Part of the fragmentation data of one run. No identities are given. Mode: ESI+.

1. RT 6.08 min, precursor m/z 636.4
[
183.6   3
196.5   3
196.5   10
196.6   8
196.6   32
196.7   6
196.7   9
201.9   15
202.0   57
202.1   13
221.2   3
221.3   3
221.3   100
221.3   3
278.1   4
294.3   49
294.3   6
312.1   4
332.0   19
359.9   5
363.8   5
503.3   4
560.6   3
561.4   3
562.2   5
591.4   58
]

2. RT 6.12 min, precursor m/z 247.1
[
73.6   9
83.0   4
87.4   4
130.1   8
159.1   7
187.1   10
188.1   21
196.5   7
196.6   6
196.6   21
196.7   3
196.7   7
201.1   100
201.9   9
202.0   39
202.1   11
205.1   24
211.1   4
221.3   70
]

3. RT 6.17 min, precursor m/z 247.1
[
73.6   16
73.6   4
83.0   6
87.4   6
87.4   3
130.1   8
159.1   8
183.4   3
187.1   7
188.1   20
196.5   10
196.6   9
196.6   33
196.6   6
196.7   8
196.7   9
201.1   85
201.9   15
202.0   57
202.1   16
202.2   3
205.1   22
211.1   4
221.3   100
221.3   8
]

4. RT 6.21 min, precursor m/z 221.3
[
53.2   3
73.6   13
83.0   6
87.4   7
98.5   3
106.2   3
128.1   2
183.1   2
196.5   10
196.6   32
196.7   9
202.0   56
204.2   3
221.3   100
]

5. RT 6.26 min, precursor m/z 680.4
[
183.6   4
196.5   9
196.6   9
196.6   32
196.7   5
196.7   10
196.7   4
201.9   15
202.0   56
202.1   16
221.2   4
221.3   100
294.2   5
294.3   49
294.3   7
312.0   4
332.0   18
350.7   3
359.7   3
359.9   3
363.8   4
383.3   3
560.6   4
561.3   3
562.1   6
591.2   3
635.4   29
]

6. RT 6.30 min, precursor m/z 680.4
[
196.5   4
196.5   3
196.5   9
196.6   7
196.6   31
196.6   6
196.7   7
196.7   8
201.9   16
202.0   54
202.1   15
202.2   3
221.3   100
294.2   4
294.3   46
294.4   3
312.0   4
332.0   18
363.8   4
560.2   4
561.7   3
562.1   5
562.5   3
635.4   31
]

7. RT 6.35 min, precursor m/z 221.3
[
67.4   3
73.0   2
73.6   16
83.0   6
87.4   6
102.0   2
147.7   3
183.6   4
196.5   10
196.6   31
196.7   12
201.9   15
202.0   56
221.0   2
221.3   100
]

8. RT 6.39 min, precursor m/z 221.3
[
50.5   3
53.2   3
66.0   2
73.6   15
73.6   6
83.0   6
87.4   4
87.4   6
87.4   3
90.0   2
103.9   2
104.9   2
160.0   3
196.5   9
196.6   7
196.6   31
196.7   4
196.7   10
196.7   3
201.9   16
202.0   55
202.1   16
202.2   4
202.3   3
206.4   3
206.8   3
221.3   100
]

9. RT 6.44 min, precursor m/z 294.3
[
73.6   16
83.0   5
87.4   7
166.5   3
196.5   13
196.6   8
196.6   33
196.6   4
196.7   6
196.7   11
196.7   4
201.9   16
202.0   58
202.1   14
202.2   3
221.3   100
294.3   50
]

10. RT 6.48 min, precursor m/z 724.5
[
196.5   9
196.6   9
196.6   31
196.6   5
196.7   8
196.7   10
201.6   4
201.9   16
202.0   55
202.1   16
202.2   4
221.3   100
294.3   6
294.3   49
332.0   19
359.6   4
359.8   4
507.2   3
561.7   4
562.0   5
562.4   4
679.4   11
]

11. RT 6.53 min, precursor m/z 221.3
[
67.0   3
71.9   2
73.6   18
74.5   3
83.0   5
87.4   5
117.9   2
132.2   2
183.6   4
196.5   9
196.6   32
196.7   11
202.0   56
221.3   100
]

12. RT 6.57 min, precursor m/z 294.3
[
73.6   8
73.6   13
83.0   5
87.4   4
87.4   7
87.4   5
183.5   3
196.5   3
196.5   9
196.6   9
196.6   32
196.7   6
196.7   10
201.9   15
202.0   57
202.1   15
221.3   100
294.3   45
294.4   3
]

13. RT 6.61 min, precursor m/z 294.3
[
73.6   17
83.0   6
87.4   4
87.4   7
87.4   6
196.5   9
196.6   8
196.6   32
196.6   3
196.7   6
196.7   11
201.6   3
201.9   16
202.0   56
202.1   17
221.3   100
294.3   5
294.3   50
294.4   5
]

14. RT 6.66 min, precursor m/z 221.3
[
73.6   10
83.0   5
86.9   2
87.4   6
88.9   3
140.5   3
155.8   3
170.1   3
196.5   10
196.6   33
196.7   10
202.0   57
221.3   100
]

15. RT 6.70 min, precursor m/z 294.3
[
73.6   4
83.0   6
87.4   5
87.4   3
87.4   6
196.5   10
196.6   7
196.6   32
196.6   3
196.7   4
196.7   11
201.9   16
202.0   56
202.1   15
221.3   5
221.3   100
221.3   3
294.3   40
]

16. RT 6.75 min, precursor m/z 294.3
[
73.6   15
83.0   5
87.4   7
183.1   4
183.6   3
196.5   10
196.6   31
196.7   9
202.0   57
221.3   100
294.3   47
]

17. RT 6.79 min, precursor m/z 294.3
[
83.0   6
87.4   7
87.4   3
196.5   3
196.5   11
196.6   8
196.6   32
196.7   6
196.7   10
196.8   3
201.9   15
202.0   55
202.1   16
221.3   100
294.3   43
294.3   15
]

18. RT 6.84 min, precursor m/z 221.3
[
62.5   3
65.9   2
73.6   4
73.6   16
73.6   4
83.0   6
87.4   4
87.4   3
87.4   8
87.4   4
89.1   2
102.9   3
113.5   3
116.0   3
130.1   3
172.1   2
183.6   3
189.7   3
196.5   10
196.6   9
196.6   32
196.7   5
196.7   10
201.9   15
202.0   56
202.1   17
221.2   3
221.3   100
]

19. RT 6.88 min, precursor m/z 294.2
[
83.0   6
87.4   5
87.4   7
87.4   3
196.5   3
196.5   10
196.6   7
196.6   31
196.7   5
196.7   9
201.9   15
202.0   55
202.1   14
202.2   4
221.3   100
294.3   14
294.3   43
]

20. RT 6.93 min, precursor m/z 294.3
[
73.6   17
83.0   6
87.4   7
87.4   4
183.6   4
196.5   11
196.6   32
196.7   11
201.9   15
202.0   57
221.3   100
294.3   49
]

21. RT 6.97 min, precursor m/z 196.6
[
55.3   53
65.7   8
68.8   9
73.6   47
73.9   8
77.7   8
83.0   13
87.4   25
196.5   32
196.6   100
196.7   29
]

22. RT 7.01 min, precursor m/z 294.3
[
73.6   5
73.6   18
83.0   5
87.4   4
87.4   8
87.4   4
196.5   11
196.6   7
196.6   31
196.7   6
196.7   11
201.9   16
202.0   56
202.1   17
221.3   100
294.3   5
294.3   49
294.4   7
]

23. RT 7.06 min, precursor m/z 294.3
[
73.6   19
83.0   6
87.4   8
182.9   3
183.6   3
196.5   10
196.6   32
196.7   10
202.0   58
221.3   100
294.3   50
]

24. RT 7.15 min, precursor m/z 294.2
[
73.6   5
73.6   14
83.0   5
87.4   7
196.5   8
196.6   34
196.7   12
202.0   58
221.3   100
294.3   42
]

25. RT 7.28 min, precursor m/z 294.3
[
73.6   15
83.0   7
87.4   5
178.7   3
196.5   10
196.6   33
196.7   11
202.0   54
221.3   100
294.3   46
]

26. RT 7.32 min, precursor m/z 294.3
[
73.6   15
83.0   8
87.4   7
196.5   11
196.6   33
196.7   10
201.9   17
202.0   56
221.3   100
294.3   47
]

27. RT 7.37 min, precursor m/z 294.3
[
73.6   13
83.0   6
87.4   6
196.5   9
196.6   31
196.7   12
202.0   56
221.3   100
294.3   42
]

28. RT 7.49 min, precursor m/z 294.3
[
73.6   15
83.0   5
87.4   5
160.8   3
183.6   3
196.5   10
196.6   32
196.7   11
202.0   55
221.3   100
294.3   46
]

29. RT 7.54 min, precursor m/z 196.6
[
55.3   47
73.6   46
82.1   7
83.0   20
87.4   19
110.9   7
140.5   11
190.8   7
196.5   27
196.6   100
196.7   31
]

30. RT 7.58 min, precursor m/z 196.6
[
55.3   50
57.9   7
61.0   8
73.6   31
73.6   10
73.6   30
82.0   8
83.0   9
83.0   15
87.4   12
87.4   24
89.9   9
100.0   8
118.3   9
140.5   11
140.8   7
164.1   7
182.9   9
183.6   12
196.5   9
196.5   33
196.6   25
196.6   100
196.6   12
196.7   21
196.7   27
196.8   7
]

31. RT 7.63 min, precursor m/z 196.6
[
55.3   48
72.2   8
73.6   33
83.0   18
87.4   20
104.7   8
127.9   6
158.1   7
196.5   33
196.6   100
196.7   29
]

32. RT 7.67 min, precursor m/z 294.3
[
73.6   17
83.0   6
87.4   7
147.7   4
183.5   4
196.5   10
196.6   33
196.7   10
202.0   57
221.3   100
294.3   50
]

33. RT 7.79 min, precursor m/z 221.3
[
55.7   2
61.2   2
72.0   2
73.6   15
73.6   4
74.1   2
83.0   7
87.4   8
87.4   3
181.4   3
182.8   4
183.6   4
196.5   10
196.6   7
196.6   32
196.7   6
196.7   10
196.7   4
201.9   16
202.0   4
202.0   57
202.0   5
202.1   14
221.3   100
]

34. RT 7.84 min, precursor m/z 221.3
[
73.6   4
73.6   6
73.6   12
74.2   3
83.0   5
87.4   3
87.4   6
87.4   3
93.0   3
98.0   2
106.5   3
122.0   2
142.1   2
153.9   2
183.1   3
183.5   4
188.8   3
192.9   3
196.5   5
196.5   10
196.6   8
196.6   33
196.7   6
196.7   9
201.8   3
201.9   15
202.0   56
202.1   16
221.3   100
221.3   3
]

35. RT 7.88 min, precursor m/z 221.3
[
61.0   2
69.0   2
73.6   14
82.5   3
83.0   6
85.1   3
87.4   4
87.4   7
94.9   2
98.0   2
104.0   2
121.4   3
123.1   2
155.6   3
172.0   2
183.5   3
189.2   3
196.5   10
196.6   9
196.6   31
196.6   4
196.7   6
196.7   9
196.7   3
201.2   2
201.9   14
202.0   58
202.0   3
202.1   17
203.1   2
218.1   2
221.1   2
221.3   100
]

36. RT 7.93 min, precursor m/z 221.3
[
52.0   2
71.8   3
73.6   18
74.5   2
78.9   2
81.6   3
81.8   2
83.0   7
84.8   3
87.4   4
87.4   7
87.4   4
126.9   2
186.5   3
196.5   9
196.6   8
196.6   35
196.7   7
196.7   9
201.9   16
202.0   58
202.1   16
221.3   100
221.7   3
]

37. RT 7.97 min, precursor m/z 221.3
[
73.6   16
74.3   3
83.0   6
87.4   3
87.4   7
87.4   3
113.3   3
130.8   2
150.0   3
163.1   2
166.5   3
178.9   3
183.5   3
183.5   3
196.5   11
196.6   7
196.6   32
196.7   5
196.7   13
201.9   17
202.0   58
202.1   17
221.3   6
221.3   100
221.3   5
]

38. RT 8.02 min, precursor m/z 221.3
[
59.0   2
73.6   13
73.6   7
74.0   2
77.1   2
83.0   6
87.4   3
87.4   6
89.9   3
93.7   3
97.0   3
110.8   3
159.2   2
183.1   3
190.0   2
196.5   3
196.5   3
196.5   10
196.6   8
196.6   3
196.6   31
196.7   3
196.7   10
196.7   4
201.9   15
202.0   56
202.1   15
221.3   100
]

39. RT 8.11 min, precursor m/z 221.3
[
53.1   2
57.1   3
63.0   2
70.0   2
72.9   2
73.6   5
73.6   13
83.0   7
87.4   4
87.4   7
87.4   3
102.9   2
105.9   2
129.2   3
133.9   3
147.4   2
147.7   3
183.2   3
183.5   3
196.5   3
196.5   9
196.6   7
196.6   33
196.7   4
196.7   8
197.8   3
201.9   17
202.0   55
202.1   17
221.1   2
221.3   100
]

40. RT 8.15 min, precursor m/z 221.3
[
51.0   2
65.1   2
73.6   11
83.0   6
87.4   7
99.0   2
126.0   3
142.0   3
154.1   2
160.0   2
196.5   13
196.6   34
196.7   10
202.0   57
221.3   100
221.3   5
]

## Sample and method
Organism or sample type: Actinomycetes
Study: T ISH SEVEN STRAIN MODELLING
